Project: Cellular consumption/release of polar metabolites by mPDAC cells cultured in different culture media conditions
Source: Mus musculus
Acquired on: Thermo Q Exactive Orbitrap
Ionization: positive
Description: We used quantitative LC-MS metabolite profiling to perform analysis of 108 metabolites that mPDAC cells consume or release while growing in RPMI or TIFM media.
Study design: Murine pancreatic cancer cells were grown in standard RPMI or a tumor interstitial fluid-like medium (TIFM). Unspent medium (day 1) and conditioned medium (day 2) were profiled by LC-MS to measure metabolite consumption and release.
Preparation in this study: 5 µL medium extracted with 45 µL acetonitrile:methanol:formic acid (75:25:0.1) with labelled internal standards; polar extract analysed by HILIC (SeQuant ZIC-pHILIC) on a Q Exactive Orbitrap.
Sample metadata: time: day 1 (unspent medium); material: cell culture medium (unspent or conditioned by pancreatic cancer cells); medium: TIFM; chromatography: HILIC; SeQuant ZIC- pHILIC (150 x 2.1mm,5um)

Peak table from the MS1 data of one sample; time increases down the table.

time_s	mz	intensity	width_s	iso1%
592	437.016	2.8e5	12	-
592	73.306	2.7e5	12	-
593	343.097	6.9e5	11	-
593	159.571	6.3e5	11	-
593	164.785	5.7e5	7	-
593	469.818	5.0e5	9	-
593	120.102	5.0e5	20	-
593	128.011	4.4e5	9	-
593	121.900	4.1e5	12	-
593	98.002	3.9e5	15	-
593	125.920	3.9e5	7	-
593	98.814	3.6e5	11	-
593	144.697	3.5e5	7	-
593	81.207	3.4e5	7	-
595	148.004	8.9e5	31	-
595	130.057	7.7e5	13	-
595	141.114	5.3e5	58	-
595	98.953	3.1e5	15	-
595	103.912	2.8e5	11	-
596	131.047	8.8e5	13	-
596	89.217	3.6e5	7	-
596	88.775	2.9e5	9	-
597	152.085	6.1e5	6	-
597	147.115	4.8e5	13	-
597	127.022	4.8e5	7	-
597	753.781	4.5e5	9	-
597	132.110	4.2e5	11	-
597	294.443	3.3e5	9	-
597	224.282	3.1e5	8	-
597	188.461	3.0e5	7	-
597	312.401	2.9e5	12	-
598	152.102	8.2e5	12	-
598	152.112	5.8e5	13	-
598	379.056	3.5e5	9	-
598	132.045	2.6e5	8	-
599	86.097	1.9e5	8	-
600	776.081	4.7e5	8	-
600	132.101	4.6e5	12	-
600	87.056	2.7e5	9	-
600	159.449	2.5e5	9	-
600	180.160	2.3e5	21	-
602	396.082	3.1e5	9	-
602	164.121	2.1e5	12	-
602	90.092	1.7e5	17	-
602	100.112	1.3e5	12	-
603	459.187	5.9e5	12	-
603	191.111	2.2e5	13	-
604	779.084	2.9e5	7	-
604	523.050	2.8e5	5	-
604	526.053	2.3e5	8	-
605	155.043	4.8e5	18	-
605	172.097	4.4e5	12	-
605	151.008	3.5e5	15	-
605	277.200	2.0e5	21	-
605	450.314	1.9e5	5	-
605	154.045	1.8e5	10	-
606	104.067	5.5e5	5	-
606	219.077	3.7e5	8	-
606	162.077	2.6e5	25	-
606	95.061	2.2e5	19	-
608	91.059	3.6e5	12	-
608	432.239	3.6e5	19	-
608	179.084	3.4e5	8	-
608	339.346	3.3e5	21	-
608	186.107	3.0e5	13	-
608	280.166	1.8e5	17	-
608	172.061	1.6e5	8	-
608	168.097	1.4e5	12	-
608	182.048	1.4e5	7	-
608	252.145	1.2e5	8	-
608	125.920	8.0e4	8	-
609	146.082	5.8e5	30	-
609	104.083	2.9e5	6	-
609	131.082	2.3e5	15	-
609	212.054	1.9e5	5	-
609	173.121	1.3e5	8	-
609	104.079	1.3e5	8	-
609	342.203	1.3e5	7	-
610	127.087	3.3e5	40	-
610	355.369	3.2e5	26	-
610	240.143	2.6e5	20	-
610	415.212	1.8e5	12	-
610	295.001	1.8e5	8	-
610	172.990	1.8e5	14	-
610	267.098	1.6e5	8	-
610	313.177	1.4e5	12	-
610	210.088	1.0e5	8	-
611	219.098	3.3e5	13	-
611	164.067	2.9e5	19	-
611	400.245	1.7e5	13	-
611	211.013	1.7e5	7	-
611	230.140	1.0e5	10	-
611	245.195	9.6e4	6	-
612	128.071	7.2e5	15	-
612	169.986	4.5e5	13	-
612	130.108	4.5e5	23	-
612	90.074	2.9e5	11	-
612	248.135	1.7e5	12	-
612	160.181	1.3e5	7	-
612	160.097	1.3e5	7	-
612	85.218	7.2e4	6	-
613	105.043	5.0e5	14	-
613	166.098	2.9e5	21	-
613	169.134	2.0e5	11	-
613	139.018	2.0e5	13	-
613	143.082	1.3e5	8	-
613	395.813	8.1e4	8	-
615	174.076	3.7e5	14	-
615	110.072	2.4e5	15	-
615	261.122	1.9e5	6	-
615	210.098	1.6e5	7	-
615	129.103	9.1e4	8	-
616	210.138	3.5e5	11	-
616	147.071	3.5e5	6	-
616	108.057	3.0e5	5	-
616	209.135	2.7e5	9	-
616	286.153	1.9e5	10	-
616	91.050	1.8e5	8	-
617	318.125	4.3e5	9	-
617	132.093	3.6e5	7	-
617	168.139	1.9e5	17	-
618	315.159	6.1e5	11	-
618	292.153	3.3e5	7	-
618	98.984	3.2e5	9	-
619	221.080	5.1e5	8	-
619	150.087	3.3e5	9	-
622	427.107	6.8e5	12	-
622	424.039	5.5e5	7	-
622	301.128	5.2e5	11	-
622	335.041	4.7e5	7	-
622	553.844	4.5e5	6	-
622	350.414	3.5e5	15	-
622	506.435	3.1e5	15	-
622	74.852	2.7e5	14	-
622	213.094	2.7e5	6	-
622	115.018	2.4e5	13	-
622	107.054	2.4e5	15	-
622	85.216	1.9e5	8	-
623	245.197	4.1e5	14	-
623	384.584	4.0e5	14	-
623	294.445	3.8e5	14	-
623	158.611	3.3e5	11	-
623	88.810	2.8e5	7	-
623	72.699	2.3e5	18	-
623	71.804	2.3e5	12	-
624	359.149	7.4e5	12	-
624	160.080	6.9e5	7	-
624	88.058	6.5e5	7	-
624	353.109	6.2e5	12	-
624	340.029	5.1e5	15	-
624	159.454	4.5e5	14	-
624	92.482	3.9e5	13	-
624	250.890	3.9e5	15	-
624	469.807	3.6e5	15	-
624	128.709	3.5e5	13	-
624	395.813	3.3e5	7	-
624	211.763	3.1e5	7	-
624	98.814	3.1e5	8	-
624	130.865	3.0e5	14	-
624	136.105	3.0e5	16	-
624	264.963	2.8e5	18	-
624	75.486	2.7e5	12	-
624	101.035	2.7e5	8	-
624	89.217	2.6e5	15	-
624	119.963	2.6e5	15	-
624	81.563	2.6e5	14	-
624	93.019	2.6e5	15	-
624	329.139	2.5e5	14	-
624	91.725	2.5e5	7	-
624	86.032	2.4e5	12	-
624	90.042	2.1e5	18	-
624	109.253	2.1e5	8	-
625	166.027	7.1e5	12	-
625	86.097	6.6e5	13	-
625	159.456	5.2e5	12	-
625	221.040	4.2e5	11	-
625	85.211	4.0e5	12	-
625	184.731	4.0e5	12	-
625	586.864	3.9e5	16	-
625	194.104	3.9e5	8	-
625	74.223	3.8e5	8	-
625	350.419	3.7e5	13	-
625	192.273	3.7e5	13	-
625	256.781	3.5e5	14	-
625	99.431	3.2e5	14	-
625	115.618	3.2e5	13	-
625	149.337	3.1e5	15	-
625	159.572	3.1e5	12	-
625	98.953	2.9e5	6	-
625	146.713	2.9e5	9	-
625	104.427	2.9e5	12	-
625	271.359	2.8e5	15	-
625	86.420	2.8e5	15	-
625	80.151	2.7e5	8	-
625	287.219	2.6e5	19	-
625	88.777	2.5e5	7	-
625	73.611	2.4e5	14	-
625	87.603	2.0e5	16	-
625	96.145	2.0e5	16	-
625	76.776	2.0e5	12	-
625	85.204	2.0e5	8	-
626	106.069	8.9e5	11	-
626	662.511	6.6e5	12	-
626	553.820	6.3e5	6	-
626	358.126	6.2e5	9	-
626	183.121	6.1e5	9	-
626	106.087	6.1e5	61	-
626	523.465	6.0e5	14	-
626	131.034	5.5e5	12	-
626	365.190	4.5e5	12	-
626	176.056	4.4e5	13	-
626	188.444	4.3e5	14	-
626	162.562	4.2e5	9	-
626	216.328	4.2e5	13	-
626	213.094	3.9e5	7	-
626	312.401	3.8e5	9	-
626	161.081	3.8e5	11	-
626	109.809	3.5e5	18	-
626	119.329	3.5e5	12	-
626	165.625	3.4e5	13	-
626	341.049	3.3e5	12	-
626	107.608	3.1e5	15	-
626	150.226	3.1e5	14	-
626	138.055	2.9e5	14	-
626	144.157	2.9e5	16	-
626	106.000	2.8e5	14	-
626	232.649	2.8e5	18	-
626	173.115	2.8e5	15	-
626	227.562	2.8e5	9	-
626	90.092	2.8e5	11	-
626	155.740	2.8e5	12	-
626	74.230	2.7e5	15	-
626	85.226	2.3e5	11	-
626	74.239	2.3e5	9	-
626	73.917	2.2e5	15	-
626	74.244	1.9e5	12	-
628	178.108	7.1e5	13	-
628	753.793	6.1e5	12	-
628	154.075	5.0e5	14	-
628	364.166	4.9e5	14	-
628	115.993	3.6e5	11	-
628	97.533	3.5e5	13	-
628	865.298	3.5e5	16	-
628	349.129	3.5e5	13	-
628	224.271	3.3e5	6	-
628	205.904	2.9e5	15	-
628	115.988	2.6e5	11	-
628	82.284	2.6e5	14	-
628	94.785	2.4e5	15	-
628	90.458	2.3e5	16	-
628	74.214	1.9e5	18	-
629	149.058	7.1e5	11	-
629	351.199	6.8e5	11	-
629	119.065	5.3e5	16	-
629	70.065	4.9e5	9	-
629	116.071	4.4e5	22	-
629	301.949	2.9e5	12	-
630	424.007	8.0e5	13	-
630	357.220	3.9e5	7	-
630	153.060	3.2e5	8	-
630	523.470	2.6e5	8	-
631	204.106	8.6e5	14	-
631	164.093	3.7e5	14	-
631	204.124	3.4e5	19	-
631	296.157	3.3e5	18	-
631	129.066	2.3e5	6	-
632	121.088	1.5e5	11	-
633	130.087	2.3e5	12	-
633	199.181	2.2e5	19	-
633	242.136	2.1e5	17	-
633	74.024	2.0e5	12	-
633	169.986	1.7e5	8	-
633	74.255	1.2e5	7	-
635	206.124	4.5e5	11	-
635	85.232	1.2e5	12	-
636	296.213	3.5e5	12	-
636	162.613	2.7e5	17	-
636	384.323	9.0e4	6	-
637	137.055	9.3e5	12	-
637	144.066	9.0e5	12	-
637	182.023	7.7e5	12	-
637	432.239	3.4e5	37	-
637	130.107	2.6e5	38	-
637	290.137	2.0e5	17	-
637	438.071	2.0e5	9	-
637	139.056	1.3e5	9	-
638	363.167	9.1e5	13	-
638	178.009	5.5e5	12	-
638	150.086	4.5e5	12	-
638	179.085	4.5e5	12	-
638	116.035	3.7e5	9	-
638	88.040	3.5e5	13	-
638	140.063	2.8e5	9	-
638	76.031	2.4e5	11	-
638	161.075	2.1e5	7	-
638	257.150	1.7e5	7	-
638	337.042	1.5e5	8	-
639	91.050	5.3e5	13	-
639	120.048	4.6e5	12	-
639	175.072	2.7e5	13	-
639	185.093	1.7e5	13	-
639	160.041	1.4e5	8	-
639	160.097	1.3e5	9	-
639	238.181	1.3e5	19	-
639	195.088	1.0e5	11	-
639	229.200	1.0e5	9	-
641	148.080	5.1e5	12	-
641	424.047	2.7e5	6	-
641	553.857	1.8e5	8	-
641	145.098	1.5e5	12	-
643	129.076	2.1e5	12	-
643	74.060	1.4e5	17	-
644	213.090	2.2e5	13	-
644	489.116	2.0e5	8	-
644	290.270	1.7e5	13	-
644	301.948	1.4e5	28	-
644	237.137	1.1e5	8	-
645	192.033	3.1e5	13	-
645	298.053	2.3e5	15	-
645	143.082	1.4e5	13	-
645	98.829	1.3e5	7	-
645	157.074	1.2e5	12	-
645	167.057	1.2e5	17	-
646	216.015	3.7e5	13	-
646	113.160	3.6e5	7	-
646	115.070	3.0e5	32	-
646	325.171	2.5e5	9	-
646	159.457	2.3e5	18	-
646	123.041	2.3e5	29	-
646	258.139	2.0e5	6	-
646	74.243	1.3e5	24	-
646	74.211	9.4e4	13	-
648	300.188	6.2e5	13	-
648	283.153	3.8e5	13	-
648	178.092	3.3e5	12	-
648	214.100	2.3e5	19	-
648	312.003	2.2e5	13	-
648	85.200	1.5e5	7	-
648	227.562	1.2e5	26	-
648	84.881	1.0e5	20	-
648	78.775	9.5e4	9	-
649	234.078	7.7e5	17	-
649	423.080	3.0e5	8	-
649	290.021	2.9e5	12	-
649	625.116	2.8e5	14	-
649	415.212	2.2e5	49	-
649	445.062	2.2e5	8	-
649	523.466	2.0e5	23	-
649	159.574	2.0e5	24	-
649	149.338	1.9e5	21	-
649	469.808	1.8e5	8	-
649	85.207	1.5e5	14	-
649	88.810	1.3e5	9	-
649	90.458	1.2e5	20	-
649	75.805	1.1e5	15	-
649	71.804	1.1e5	17	-
649	72.699	9.4e4	12	-
650	227.126	9.2e5	39	-
650	321.151	8.3e5	13	-
650	109.124	7.0e5	19	-
650	325.044	5.5e5	13	-
650	285.169	4.7e5	12	-
650	313.200	2.4e5	13	-
650	79.029	2.3e5	26	-
650	865.334	2.2e5	15	-
650	165.114	1.9e5	24	-
650	341.047	1.8e5	26	-
650	237.997	1.8e5	13	-
650	99.431	1.7e5	11	-
650	411.561	1.6e5	14	-
650	312.404	1.6e5	19	-
650	400.245	1.5e5	19	-
650	74.229	1.5e5	17	-
650	136.105	1.4e5	17	-
650	176.483	1.4e5	15	-
650	81.207	1.3e5	11	-
650	85.219	1.3e5	9	-
650	179.950	1.3e5	21	-
650	329.141	1.2e5	18	-
650	222.641	1.1e5	9	-
650	85.223	1.0e5	14	-
650	85.211	1.0e5	8	-
651	286.153	6.3e5	18	-
651	159.519	4.0e5	8	-
651	347.026	3.0e5	12	-
651	148.114	2.8e5	21	-
651	350.414	2.0e5	19	-
651	266.110	1.9e5	14	-
651	523.455	1.7e5	11	-
651	132.102	1.7e5	45	-
651	384.582	1.6e5	19	-
651	204.087	1.5e5	13	-
651	257.170	1.4e5	18	-
651	74.223	1.4e5	13	-
651	74.216	1.3e5	9	-
651	158.611	1.2e5	24	-
651	608.137	1.1e5	19	-
652	342.070	2.3e5	17	-
652	159.576	2.0e5	12	-
652	209.178	1.8e5	12	-
